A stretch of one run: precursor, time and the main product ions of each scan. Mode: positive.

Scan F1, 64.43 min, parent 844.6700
659.6696 -- 999,
588.5356 -- 848,
184.0137 -- 782,
587.5557 -- 494,
826.8584 -- 390,
562.4772 -- 232,
185.0305 -- 218,
590.5294 -- 216,
785.7424 -- 187,
589.5341 -- 160,
784.7675 -- 146,
561.5308 -- 129,
550.5851 -- 115,
195.0148 -- 114,
825.8599 -- 111,
703.6992 -- 109,
615.6583 -- 108,
616.6254 -- 107,
186.1013 -- 98,
799.8710 -- 92,
578.6174 -- 82,
549.5340 -- 77

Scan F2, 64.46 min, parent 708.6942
551.3257 -- 999,
607.3878 -- 664,
495.2634 -- 525,
184.0724 -- 500,
185.0756 -- 140,
663.4487 -- 129,
186.0763 -- 64,
473.1024 -- 51,
614.4170 -- 41,
188.1819 -- 40,
577.8353 -- 40,
169.9430 -- 38,
338.1801 -- 37,
706.8268 -- 36,
156.8366 -- 33,
261.8504 -- 32,
97.8986 -- 32,
304.8907 -- 32,
377.6803 -- 31,
97.1012 -- 30,
496.4749 -- 30

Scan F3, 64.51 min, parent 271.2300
215.1656 -- 999,
214.2116 -- 746,
176.1528 -- 417,
200.1349 -- 328,
175.1602 -- 304,
191.1360 -- 294,
190.1393 -- 287,
177.1756 -- 282,
201.1414 -- 274,
189.1125 -- 259,
178.2187 -- 259,
174.1143 -- 256,
229.1427 -- 233,
94.0990 -- 231,
187.2188 -- 209,
179.1814 -- 202,
228.2275 -- 199,
188.1072 -- 191,
160.1186 -- 190,
173.1799 -- 168,
162.1912 -- 167,
161.1539 -- 140

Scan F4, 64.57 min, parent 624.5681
606.6995 -- 999,
607.5476 -- 568,
568.3332 -- 294,
561.5759 -- 229,
269.1802 -- 178,
579.6392 -- 170,
605.9210 -- 153,
221.0943 -- 131,
295.1622 -- 117,
589.5832 -- 113,
369.1331 -- 108,
338.2703 -- 87,
337.3741 -- 85,
564.4940 -- 81,
430.9466 -- 76,
439.4256 -- 72,
566.4824 -- 69,
588.6833 -- 69,
567.3755 -- 68,
283.2762 -- 65,
491.5869 -- 62,
608.4423 -- 56

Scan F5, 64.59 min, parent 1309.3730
1261.3978 -- 999,
1176.4802 -- 139,
727.1873 -- 134,
956.1252 -- 119,
1292.1624 -- 115,
996.7034 -- 88,
1250.4006 -- 87,
1087.7141 -- 85,
1180.2574 -- 85,
281.0842 -- 77,
832.1121 -- 75,
1275.6431 -- 72,
1226.9677 -- 67,
876.0404 -- 64,
1253.4291 -- 62,
1108.0945 -- 59,
1255.8282 -- 56,
503.5312 -- 56,
357.0864 -- 40,
429.0904 -- 35

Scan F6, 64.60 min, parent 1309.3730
1260.6516 -- 999,
1271.8007 -- 447,
429.2636 -- 361,
356.1623 -- 321,
943.5123 -- 241,
1203.2518 -- 213,
1173.1831 -- 170,
998.9760 -- 157,
281.2802 -- 148,
996.8051 -- 139,
1259.5679 -- 138,
503.1659 -- 132,
430.2914 -- 102,
1193.1487 -- 98,
919.0090 -- 77,
355.1647 -- 72,
341.9435 -- 71,
1278.7500 -- 71,
1292.0067 -- 69,
341.3035 -- 67,
415.1093 -- 60,
1235.9188 -- 57

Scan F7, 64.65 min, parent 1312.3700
1251.5056 -- 999,
1252.1377 -- 781,
1263.5598 -- 747,
1295.1196 -- 626,
1111.9404 -- 625,
642.3822 -- 571,
1262.3914 -- 498,
539.5831 -- 423,
1064.0870 -- 381,
948.7915 -- 366,
505.0946 -- 317,
653.5200 -- 268,
356.1777 -- 234,
1238.0249 -- 191,
809.9344 -- 173,
684.6283 -- 171,
429.3395 -- 162,
1124.3325 -- 117

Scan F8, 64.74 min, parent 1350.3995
1333.4481 -- 999,
743.7764 -- 329,
1298.7622 -- 305,
655.5597 -- 289,
360.1817 -- 278,
1212.5751 -- 228,
1334.2568 -- 227,
1287.8856 -- 219,
989.8545 -- 213,
1120.0529 -- 194,
1259.5171 -- 184,
662.1557 -- 182,
1278.3391 -- 163,
962.9722 -- 163,
1303.4365 -- 156,
1083.0670 -- 150,
1293.0938 -- 140,
946.0603 -- 140,
1275.3945 -- 125,
1279.9094 -- 125,
1235.1748 -- 125,
1028.6610 -- 117

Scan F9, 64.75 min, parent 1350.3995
1225.6359 -- 999,
1332.0865 -- 812,
1290.1576 -- 750,
1332.7058 -- 595,
1147.0697 -- 574,
914.9415 -- 557,
699.2475 -- 553,
1194.3956 -- 538,
722.6440 -- 492,
1080.1880 -- 492,
1064.1335 -- 452,
737.5360 -- 445,
872.6379 -- 444,
1204.2008 -- 431,
825.9512 -- 425,
994.6863 -- 402,
1246.2156 -- 388,
1053.2325 -- 362,
650.3621 -- 338,
990.0500 -- 328,
434.0659 -- 327,
1251.3961 -- 301

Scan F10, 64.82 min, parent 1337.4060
356.1738 -- 999,
281.0868 -- 810,
430.0712 -- 617,
355.2596 -- 580,
1320.0430 -- 574,
1329.1954 -- 574,
1207.3254 -- 513,
429.1706 -- 461,
1244.2687 -- 446,
939.8878 -- 407,
1260.6597 -- 399,
1249.3213 -- 382,
519.2166 -- 382,
671.7070 -- 345,
1307.7753 -- 335,
1275.2458 -- 299,
1265.1113 -- 295,
503.2610 -- 288,
504.2679 -- 280,
1266.4451 -- 270,
341.1840 -- 255,
708.3891 -- 237

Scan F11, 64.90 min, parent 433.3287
275.1233 -- 999,
289.0909 -- 994,
141.0424 -- 669,
127.0890 -- 526,
320.9243 -- 367,
293.1635 -- 310,
307.1580 -- 305,
322.9025 -- 297,
85.1023 -- 292,
148.9401 -- 199,
415.3812 -- 158,
345.0673 -- 72,
416.3008 -- 52,
319.0268 -- 44,
414.4499 -- 43,
273.9637 -- 40

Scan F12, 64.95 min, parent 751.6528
627.6661 -- 999,
706.6831 -- 555,
649.7135 -- 320,
733.8123 -- 255,
391.3470 -- 193,
364.3254 -- 180,
608.6992 -- 171,
390.3788 -- 128,
611.5264 -- 105,
610.6223 -- 103,
388.3285 -- 100,
365.3097 -- 98,
734.7030 -- 92,
695.6904 -- 86,
667.6349 -- 83,
705.7743 -- 79,
626.7157 -- 77,
628.6335 -- 76,
184.0463 -- 74,
387.3343 -- 70,
708.7271 -- 57,
691.6289 -- 55

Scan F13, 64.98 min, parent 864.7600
805.7238 -- 999,
591.5854 -- 206,
563.5547 -- 191,
681.7288 -- 104,
549.6014 -- 96,
847.8726 -- 85,
565.5771 -- 68,
590.5629 -- 67,
819.7693 -- 60,
804.8038 -- 59,
593.5840 -- 55,
679.7515 -- 50,
577.6050 -- 49,
846.7025 -- 44,
592.6154 -- 43,
551.6016 -- 41,
619.5831 -- 32,
564.5977 -- 31

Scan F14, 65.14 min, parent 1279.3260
371.0697 -- 999,
1262.0845 -- 806,
429.1454 -- 707,
355.0911 -- 459,
1263.2451 -- 405,
357.1847 -- 367,
372.2463 -- 342,
281.1144 -- 336,
890.4728 -- 284,
341.2953 -- 266,
1134.8339 -- 255,
835.8604 -- 241,
1080.1638 -- 238,
1220.1489 -- 219,
1222.0424 -- 202,
356.1983 -- 198,
1223.9512 -- 183,
848.8442 -- 175,
431.1517 -- 174,
504.2199 -- 168,
521.0522 -- 166,
741.5262 -- 165

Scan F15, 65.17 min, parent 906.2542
355.0683 -- 999,
359.0271 -- 863,
221.0833 -- 651,
341.0164 -- 558,
299.0605 -- 497,
149.0442 -- 488,
225.0418 -- 451,
281.0499 -- 366,
285.0083 -- 356,
429.0871 -- 345,
239.0938 -- 308,
415.0349 -- 193,
400.9834 -- 160,
167.0546 -- 111,
344.9747 -- 104,
418.9939 -- 86,
266.9977 -- 61,
475.0018 -- 51,
184.0724 -- 46,
295.1021 -- 46,
147.0645 -- 34,
207.0310 -- 33

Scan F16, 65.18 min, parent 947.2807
883.9033 -- 999,
929.0155 -- 845,
887.8063 -- 376,
617.6691 -- 225,
866.0428 -- 220,
929.7526 -- 216,
837.7870 -- 201,
806.3888 -- 197,
855.8544 -- 191,
820.8944 -- 189,
311.1170 -- 182,
915.8157 -- 172,
615.5004 -- 172,
665.5461 -- 171,
753.5159 -- 159,
862.9093 -- 156,
911.7067 -- 154,
784.6300 -- 142,
667.8278 -- 132,
719.5399 -- 132,
902.8981 -- 131,
537.6543 -- 129

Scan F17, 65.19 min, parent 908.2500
355.0686 -- 999,
359.0270 -- 855,
149.0441 -- 758,
221.0832 -- 748,
225.0419 -- 574,
299.0607 -- 569,
341.0163 -- 528,
357.0664 -- 502,
356.0685 -- 455,
361.0248 -- 446,
285.0084 -- 442,
281.0499 -- 435,
360.0273 -- 414,
239.0936 -- 350,
343.0146 -- 265,
431.0858 -- 255,
429.0876 -- 238,
342.0170 -- 227,
222.0834 -- 206,
300.0609 -- 193,
301.0572 -- 182,
167.0542 -- 176

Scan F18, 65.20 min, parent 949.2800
838.7733 -- 999,
931.8940 -- 913,
647.5459 -- 391,
940.2900 -- 390,
930.3719 -- 388,
864.8828 -- 300,
857.8529 -- 269,
326.3367 -- 251,
682.7437 -- 221,
666.5992 -- 202,
889.7885 -- 201,
893.0094 -- 197,
394.0206 -- 197,
846.8993 -- 192,
913.0923 -- 183,
696.3431 -- 176,
867.7726 -- 171,
580.6683 -- 167,
848.0114 -- 165,
888.7938 -- 164,
807.9333 -- 161,
363.1992 -- 159

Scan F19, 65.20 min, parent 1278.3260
355.1379 -- 999,
445.1212 -- 857,
1261.2216 -- 800,
356.1389 -- 770,
429.1467 -- 707,
430.1599 -- 640,
371.0799 -- 513,
281.1023 -- 444,
1219.9935 -- 282,
325.0355 -- 277,
1262.0925 -- 277,
372.2706 -- 254,
323.9880 -- 201,
417.3137 -- 190,
1156.9156 -- 186,
659.5144 -- 184,
521.2239 -- 183,
446.9863 -- 177,
1022.2836 -- 170,
446.3188 -- 152,
980.2826 -- 148,
1248.3208 -- 145

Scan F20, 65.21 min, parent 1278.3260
445.1380 -- 999,
355.1245 -- 949,
1260.1815 -- 758,
370.9299 -- 544,
429.1689 -- 544,
617.6896 -- 350,
325.0750 -- 344,
1218.1487 -- 303,
972.0092 -- 286,
341.0511 -- 269,
1235.6494 -- 246,
1261.2191 -- 243,
855.0436 -- 233,
1030.8325 -- 230,
503.1291 -- 207,
924.9664 -- 203,
1175.4935 -- 203,
1080.0002 -- 198,
991.7196 -- 193,
970.4749 -- 179,
1176.5680 -- 178,
778.7235 -- 177

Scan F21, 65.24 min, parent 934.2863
916.0425 -- 999,
870.8660 -- 612,
871.7137 -- 519,
874.8213 -- 431,
633.4421 -- 387,
632.4645 -- 367,
578.6552 -- 348,
355.1745 -- 333,
917.1416 -- 312,
852.9945 -- 302,
888.6547 -- 290,
635.4716 -- 233,
429.2288 -- 208,
875.7606 -- 183,
636.5338 -- 182,
577.7079 -- 175,
877.1750 -- 168,
651.5573 -- 167,
782.0348 -- 166,
606.4950 -- 165,
649.5640 -- 162,
634.5927 -- 161

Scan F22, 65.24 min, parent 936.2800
918.0844 -- 999,
872.9492 -- 486,
918.8976 -- 439,
306.0225 -- 397,
635.4901 -- 342,
653.6570 -- 297,
890.9825 -- 270,
875.3950 -- 234,
679.8803 -- 225,
760.4911 -- 224,
401.0493 -- 204,
684.5261 -- 176,
904.8160 -- 172,
876.7057 -- 167,
852.7031 -- 163,
355.1644 -- 161,
797.7722 -- 158,
622.2529 -- 156,
654.7887 -- 145,
900.0110 -- 143,
873.7377 -- 139,
623.7705 -- 133

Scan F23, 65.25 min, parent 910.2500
357.0656 -- 999,
221.0833 -- 899,
149.0441 -- 854,
361.0240 -- 829,
355.0684 -- 696,
359.0279 -- 662,
225.0418 -- 586,
343.0141 -- 579,
356.0692 -- 577,
360.0272 -- 541,
223.0797 -- 464,
299.0603 -- 429,
281.0499 -- 390,
301.0584 -- 384,
239.0939 -- 383,
341.0161 -- 358,
222.0842 -- 342,
283.0468 -- 322,
342.0155 -- 314,
358.0671 -- 310,
285.0076 -- 304,
431.0852 -- 297

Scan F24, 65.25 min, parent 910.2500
431.1083 -- 999,
432.0818 -- 543,
357.0709 -- 486,
430.0973 -- 455,
429.1054 -- 396,
433.1058 -- 378,
355.0721 -- 252,
343.0029 -- 246,
356.1505 -- 244,
341.0212 -- 156,
342.0778 -- 146,
358.0900 -- 139,
283.0008 -- 112,
281.0587 -- 106,
359.1653 -- 102,
893.3784 -- 99,
344.0803 -- 83,
282.0954 -- 75,
267.0674 -- 67,
269.0361 -- 60,
505.1839 -- 48,
345.0894 -- 47

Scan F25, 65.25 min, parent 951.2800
933.9011 -- 999,
932.9396 -- 655,
892.9786 -- 432,
797.9803 -- 264,
891.9448 -- 259,
877.7729 -- 257,
888.4393 -- 227,
849.0715 -- 202,
767.5360 -- 161,
847.8312 -- 158,
841.1750 -- 150,
689.5605 -- 137,
863.0776 -- 134,
589.4831 -- 126,
667.3804 -- 125,
519.3568 -- 120,
801.8398 -- 116,
865.9147 -- 109,
809.9309 -- 104,
655.6063 -- 103,
617.6331 -- 98,
919.9069 -- 96

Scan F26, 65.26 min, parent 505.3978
487.4580 -- 999,
488.3945 -- 289,
460.2914 -- 198,
445.4329 -- 138,
447.3330 -- 125,
283.1137 -- 118,
281.0612 -- 100,
417.3751 -- 99,
459.5130 -- 84,
282.1788 -- 64,
496.1031 -- 63,
375.4420 -- 61,
489.1373 -- 57,
377.1899 -- 56,
442.3559 -- 53,
253.1595 -- 50,
429.4940 -- 48,
389.4741 -- 47,
333.3558 -- 46,
416.7547 -- 44,
403.9880 -- 43,
151.1425 -- 43

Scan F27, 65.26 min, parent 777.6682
184.0724 -- 999,
653.6011 -- 469,
185.0759 -- 170,
146.9813 -- 73,
385.2754 -- 60,
386.2783 -- 59,
186.0748 -- 33

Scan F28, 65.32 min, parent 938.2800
305.9792 -- 999,
306.9805 -- 277,
104.1067 -- 156,
761.5981 -- 73,
640.3795 -- 44,
206.0535 -- 42,
524.7391 -- 40,
653.6016 -- 37,
414.4119 -- 36,
771.1086 -- 35,
311.0892 -- 33,
417.7180 -- 32,
96.9677 -- 31

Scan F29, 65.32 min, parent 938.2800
305.9789 -- 999,
920.7738 -- 812,
919.7645 -- 689,
878.7473 -- 574,
639.5190 -- 350,
877.7760 -- 320,
819.7786 -- 263,
820.8580 -- 210,
902.7842 -- 208,
307.0430 -- 208,
640.5162 -- 205,
879.8206 -- 173,
837.0856 -- 139,
901.6322 -- 119,
835.9269 -- 95,
653.8996 -- 95,
655.7467 -- 91,
677.7578 -- 70,
681.7110 -- 56,
290.0774 -- 55,
883.7782 -- 55,
682.5129 -- 54

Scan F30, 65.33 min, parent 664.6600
608.4433 -- 999,
552.4144 -- 159,
646.7278 -- 147,
607.4916 -- 130,
629.7102 -- 72,
647.5860 -- 50,
551.3785 -- 40,
609.4141 -- 38

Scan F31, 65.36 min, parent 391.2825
279.0920 -- 999,
148.9360 -- 858,
113.0668 -- 255,
166.9529 -- 224,
261.0120 -- 210,
373.2670 -- 114,
71.0907 -- 101

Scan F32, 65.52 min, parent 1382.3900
1364.0852 -- 999,
1164.8774 -- 522,
607.3572 -- 478,
1322.4708 -- 382,
1108.1483 -- 364,
1045.2167 -- 336,
1353.6046 -- 295,
1148.3750 -- 277,
1021.7904 -- 251,
1354.4230 -- 244,
1329.7375 -- 216,
537.5469 -- 211,
791.7145 -- 174,
1355.2017 -- 170,
1018.9055 -- 161,
1294.3462 -- 134,
1184.0875 -- 121

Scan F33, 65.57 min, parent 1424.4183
849.6858 -- 999,
1381.5708 -- 293,
1410.3279 -- 250,
848.6013 -- 247,
1280.7957 -- 200,
823.8362 -- 199,
575.9842 -- 175,
1406.4645 -- 170,
1392.1556 -- 150,
1407.1388 -- 129,
1292.7465 -- 128,
821.5154 -- 101,
846.7634 -- 98,
1251.7109 -- 80,
1380.4689 -- 78,
811.5573 -- 75,
850.7592 -- 72,
601.7282 -- 49,
754.4395 -- 35

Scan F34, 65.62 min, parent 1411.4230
1323.1515 -- 999,
1193.4187 -- 956,
371.2531 -- 769,
1392.7551 -- 699,
609.6694 -- 650,
1376.9584 -- 555,
1393.3778 -- 437,
1237.9003 -- 429,
869.8303 -- 408,
1226.9926 -- 373,
823.6849 -- 268,
356.0635 -- 208

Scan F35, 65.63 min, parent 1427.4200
849.4930 -- 999,
837.8477 -- 388,
851.6166 -- 361,
833.7465 -- 359,
852.6528 -- 289,
965.9204 -- 238,
850.6869 -- 238,
1369.1089 -- 222,
1398.1045 -- 193,
1409.3372 -- 190,
1383.1814 -- 188,
577.7177 -- 177,
877.7271 -- 169,
986.8356 -- 157,
1295.1528 -- 125,
1219.1305 -- 125,
878.5217 -- 123,
578.6107 -- 113,
1250.0875 -- 95,
576.3798 -- 83,
820.8344 -- 60,
566.8008 -- 51

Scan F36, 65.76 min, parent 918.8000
873.7463 -- 999,
591.5949 -- 965,
619.6647 -- 871,
575.6320 -- 717,
617.6362 -- 671,
900.7754 -- 524,
603.6208 -- 340,
855.8219 -- 314,
601.6178 -- 305,
756.6364 -- 262,
577.5742 -- 224,
859.7644 -- 208,
590.5908 -- 169,
901.7502 -- 136,
593.5961 -- 120,
618.5935 -- 112,
616.6136 -- 107,
836.7618 -- 106,
589.5470 -- 102,
735.6683 -- 98,
605.7040 -- 95,
637.3683 -- 90

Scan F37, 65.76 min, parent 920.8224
184.0724 -- 999,
638.4791 -- 118,
317.2074 -- 94,
185.0767 -- 52,
637.4819 -- 40,
640.4960 -- 38,
124.9993 -- 36

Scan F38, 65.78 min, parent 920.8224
857.7864 -- 999,
575.5522 -- 930,
601.5590 -- 755,
603.6329 -- 576,
577.5646 -- 499,
838.7701 -- 184,
902.8319 -- 159,
835.7018 -- 133,
839.8314 -- 97,
619.7136 -- 77,
638.5024 -- 73,
593.6045 -- 61,
875.8646 -- 43,
576.5487 -- 43,
640.6575 -- 32,
621.6318 -- 32

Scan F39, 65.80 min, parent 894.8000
577.6026 -- 999,
575.5519 -- 994,
551.5737 -- 502,
549.5474 -- 474,
831.8817 -- 362,
876.9125 -- 195,
613.5531 -- 148,
593.6123 -- 142,
637.5590 -- 120,
638.6595 -- 118,
611.5680 -- 114,
612.6256 -- 109,
639.5807 -- 102,
184.0185 -- 80,
317.2277 -- 75,
709.6769 -- 75,
809.7373 -- 74,
592.6003 -- 71,
579.6575 -- 55,
836.7498 -- 53,
547.6033 -- 53,
641.6504 -- 50

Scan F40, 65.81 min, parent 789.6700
184.0042 -- 999,
772.7971 -- 281,
648.6992 -- 159,
771.7627 -- 141,
184.9789 -- 126,
604.6313 -- 97,
602.5978 -- 88,
770.7336 -- 62,
490.4276 -- 58,
550.6002 -- 46,
489.3952 -- 44,
574.6390 -- 41,
548.5635 -- 41,
494.5669 -- 39,
492.4707 -- 39,
601.6130 -- 35,
547.4637 -- 32,
600.6786 -- 30

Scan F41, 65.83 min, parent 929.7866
911.9198 -- 999,
631.4660 -- 671,
869.7816 -- 617,
870.7057 -- 394,
810.7604 -- 217,
630.5490 -- 211,
871.8599 -- 192,
897.8214 -- 191,
893.8644 -- 173,
913.0032 -- 138,
615.3996 -- 121,
867.9757 -- 109,
571.5275 -- 102,
627.7234 -- 95,
853.7612 -- 92,
887.7933 -- 88,
852.8870 -- 85,
628.5696 -- 75,
644.7833 -- 75,
647.6200 -- 74,
746.7260 -- 73,
756.8436 -- 72

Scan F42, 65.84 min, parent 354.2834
103.0757 -- 999,
175.0584 -- 698,
337.2079 -- 323,
336.3747 -- 76

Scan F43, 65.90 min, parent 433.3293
275.0860 -- 999,
289.0991 -- 922,
141.0490 -- 626,
127.0851 -- 513,
320.9287 -- 349,
322.9011 -- 315,
293.1253 -- 301,
85.0946 -- 298,
307.1639 -- 259,
148.9403 -- 245,
415.3557 -- 199,
99.0857 -- 182,
318.8929 -- 64,
416.3914 -- 63,
210.9901 -- 53,
414.4041 -- 38,
287.9680 -- 38,
388.3218 -- 38,
323.7713 -- 35,
370.3099 -- 34

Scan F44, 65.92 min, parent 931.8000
871.6688 -- 999,
633.4717 -- 588,
913.9456 -- 420,
886.7318 -- 208,
630.6016 -- 159,
604.7089 -- 138,
872.7220 -- 130,
895.8479 -- 130,
857.6892 -- 82,
603.6433 -- 81,
629.6586 -- 67,
286.9932 -- 59,
675.6362 -- 55,
800.0944 -- 53,
577.6159 -- 52,
578.7231 -- 51,
868.9015 -- 50,
914.9333 -- 48,
785.7216 -- 48,
616.6248 -- 48,
885.0917 -- 46,
846.9039 -- 46

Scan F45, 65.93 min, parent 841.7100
781.7076 -- 999,
184.0016 -- 408,
656.6287 -- 359,
782.7073 -- 303,
823.7806 -- 213,
780.7372 -- 127,
756.6835 -- 100,
824.7266 -- 97,
794.6824 -- 46,
678.7264 -- 42,
655.6595 -- 40,
822.9009 -- 34,
657.6832 -- 32

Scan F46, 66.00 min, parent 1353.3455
1336.4141 -- 999,
1110.4106 -- 542,
702.7889 -- 539,
1083.8350 -- 498,
1080.1711 -- 457,
858.8826 -- 340,
524.5559 -- 317,
1294.3362 -- 297,
978.1467 -- 269,
1126.2365 -- 265,
1039.1597 -- 227,
1296.9982 -- 207,
688.6292 -- 205,
1236.4969 -- 195,
1100.0022 -- 189,
857.9691 -- 171,
883.8834 -- 164,
778.5364 -- 161,
1108.8160 -- 153,
607.7505 -- 135,
1066.2849 -- 131,
1011.9592 -- 92

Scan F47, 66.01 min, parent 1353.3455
355.1819 -- 999,
371.0551 -- 615,
341.0770 -- 614,
445.2248 -- 538,
429.1300 -- 421,
1335.2750 -- 358,
1336.3115 -- 295,
430.1458 -- 274,
325.0413 -- 261,
504.1541 -- 251,
280.9809 -- 244,
1221.9236 -- 208,
979.0560 -- 205,
356.1478 -- 197,
446.1581 -- 178,
640.3934 -- 165,
1107.2141 -- 165,
854.6703 -- 137,
1231.2889 -- 135,
593.3163 -- 134,
866.2538 -- 133,
415.0247 -- 126

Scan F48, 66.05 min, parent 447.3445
289.0853 -- 999,
141.0475 -- 717,
307.1346 -- 376,
99.0789 -- 179,
85.1143 -- 174,
148.9739 -- 60

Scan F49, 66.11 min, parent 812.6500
627.6038 -- 999,
753.6444 -- 259,
795.7188 -- 248,
184.0227 -- 122,
752.7512 -- 111,
671.7115 -- 74,
794.8197 -- 60,
725.6515 -- 42,
207.9575 -- 40,
628.6508 -- 40,
629.6356 -- 36,
197.0788 -- 36,
392.4338 -- 34,
793.9113 -- 32,
777.7438 -- 31

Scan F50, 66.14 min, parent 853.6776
184.0723 -- 999,
712.6281 -- 239,
164.0077 -- 181,
690.6464 -- 129,
185.0761 -- 123,
120.9658 -- 104,
162.9545 -- 76,
670.6052 -- 54,
425.3915 -- 41,
426.4045 -- 40,
142.8212 -- 31,
740.1951 -- 31,
597.9530 -- 31,
366.8366 -- 31,
591.1666 -- 30,
313.6824 -- 30

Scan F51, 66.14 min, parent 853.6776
712.6907 -- 999,
794.6698 -- 542,
810.7009 -- 315,
711.7018 -- 87,
835.6102 -- 73,
713.3593 -- 59,
183.9796 -- 47,
809.6288 -- 43,
597.5052 -- 37,
670.5706 -- 33

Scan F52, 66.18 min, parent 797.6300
797.6321 -- 999,
197.0799 -- 908,
184.0725 -- 716,
198.0832 -- 286,
196.0722 -- 59,
109.1010 -- 50,
264.2679 -- 46,
95.0853 -- 39,
149.1319 -- 38,
123.1162 -- 37,
199.0850 -- 36,
135.1165 -- 35

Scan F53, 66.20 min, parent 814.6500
184.0641 -- 999,
796.8298 -- 215,
797.8103 -- 207,
629.6497 -- 176,
795.9097 -- 126,
185.0652 -- 124,
575.5986 -- 123,
754.5552 -- 67,
493.5183 -- 50,
573.6301 -- 44,
673.7817 -- 42,
521.5375 -- 37,
756.6763 -- 33,
599.6112 -- 32

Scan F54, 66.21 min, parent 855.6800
796.6929 -- 999,
714.7283 -- 732,
837.9669 -- 490,
797.7527 -- 356,
837.3361 -- 225,
599.5621 -- 172,
795.6973 -- 170,
713.9784 -- 116,
692.7610 -- 103,
838.7771 -- 92,
812.8055 -- 77,
712.7703 -- 73,
577.6553 -- 70,
672.8492 -- 61,
571.5961 -- 58,
715.8556 -- 57,
809.8721 -- 53,
823.7310 -- 49,
573.5574 -- 49,
670.7346 -- 45,
598.7606 -- 44,
582.5842 -- 43

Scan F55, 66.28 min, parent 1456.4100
853.6373 -- 999,
1396.6223 -- 707,
877.7797 -- 572,
1440.0017 -- 521,
879.7966 -- 396,
1312.1787 -- 297,
1048.9027 -- 295,
918.7212 -- 277,
757.6277 -- 242,
578.0989 -- 211,
1438.4193 -- 210,
834.5902 -- 196,
878.7467 -- 186,
852.8788 -- 184,
403.3369 -- 183,
573.4471 -- 162,
584.6072 -- 161,
854.6683 -- 135,
1395.0677 -- 125,
845.5955 -- 111,
706.8633 -- 111,
763.7808 -- 81

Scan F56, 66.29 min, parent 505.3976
487.3402 -- 999,
283.1110 -- 243,
460.3698 -- 181,
488.3898 -- 176,
281.0664 -- 138,
445.4073 -- 112,
417.1247 -- 110,
282.1166 -- 96,
447.2086 -- 87,
473.3749 -- 74,
497.1722 -- 70,
442.3967 -- 69,
489.3358 -- 45,
431.3731 -- 45,
389.3492 -- 44,
343.0314 -- 43,
469.4915 -- 43,
448.4380 -- 41,
149.0980 -- 41,
331.2053 -- 41,
429.2642 -- 40,
355.1816 -- 38

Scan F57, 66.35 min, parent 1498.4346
897.5520 -- 999,
879.5715 -- 469,
875.5505 -- 408,
873.5748 -- 287,
899.4811 -- 269,
898.7798 -- 206,
871.5360 -- 178,
625.6515 -- 171,
880.5504 -- 156,
601.5418 -- 134,
896.6569 -- 124,
877.3956 -- 122,
1480.5150 -- 110,
649.6380 -- 107,
743.7035 -- 94,
881.9528 -- 92,
1006.1350 -- 81,
878.4323 -- 76,
1364.2014 -- 65,
1438.2340 -- 64,
599.5421 -- 57,
1379.2338 -- 57

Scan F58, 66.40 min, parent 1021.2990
1003.0122 -- 999,
1003.9520 -- 929,
840.0170 -- 215,
945.6963 -- 199,
898.3799 -- 187,
613.5602 -- 177,
660.6473 -- 166,
961.7366 -- 165,
976.0255 -- 152,
469.3763 -- 148,
934.3485 -- 141,
737.6447 -- 135,
754.7424 -- 132,
630.5414 -- 129,
632.5276 -- 125,
801.0094 -- 123,
659.5931 -- 121,
891.0310 -- 118,
785.2660 -- 116,
973.2170 -- 108,
765.6404 -- 105,
791.7103 -- 100

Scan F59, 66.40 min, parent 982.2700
149.0441 -- 999,
299.0604 -- 917,
221.0831 -- 843,
355.0674 -- 821,
225.0417 -- 800,
359.0263 -- 764,
281.0497 -- 743,
341.0163 -- 421,
239.0935 -- 392,
361.0237 -- 388,
357.0648 -- 369,
360.0272 -- 361,
285.0078 -- 331,
356.0687 -- 301,
415.0347 -- 293,
167.0545 -- 287,
301.0565 -- 278,
300.0598 -- 226,
343.0159 -- 215,
282.0496 -- 207,
222.0832 -- 188,
417.0324 -- 181

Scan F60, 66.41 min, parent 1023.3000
1005.9508 -- 999,
1005.0793 -- 561,
963.0247 -- 321,
893.6078 -- 298,
962.0703 -- 278,
963.8525 -- 255,
615.5111 -- 254,
877.7817 -- 230,
882.0602 -- 203,
590.5885 -- 196,
750.1050 -- 186,
936.0833 -- 185,
965.9830 -- 180,
906.0575 -- 179,
979.7209 -- 170,
837.9325 -- 155,
912.0328 -- 150,
868.0092 -- 134,
926.1963 -- 130,
725.6659 -- 123,
953.0659 -- 120,
995.0585 -- 118

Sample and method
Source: Mus musculus
Acquired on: LTQ Orbitrap Velos
Sample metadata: time: 4 days; material: lung; method: lipidomics LC-MS/MS positive mode, LTQ Orbitrap Velos
Project: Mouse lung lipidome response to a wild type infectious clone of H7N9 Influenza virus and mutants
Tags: omics, lipidomics, H7N9
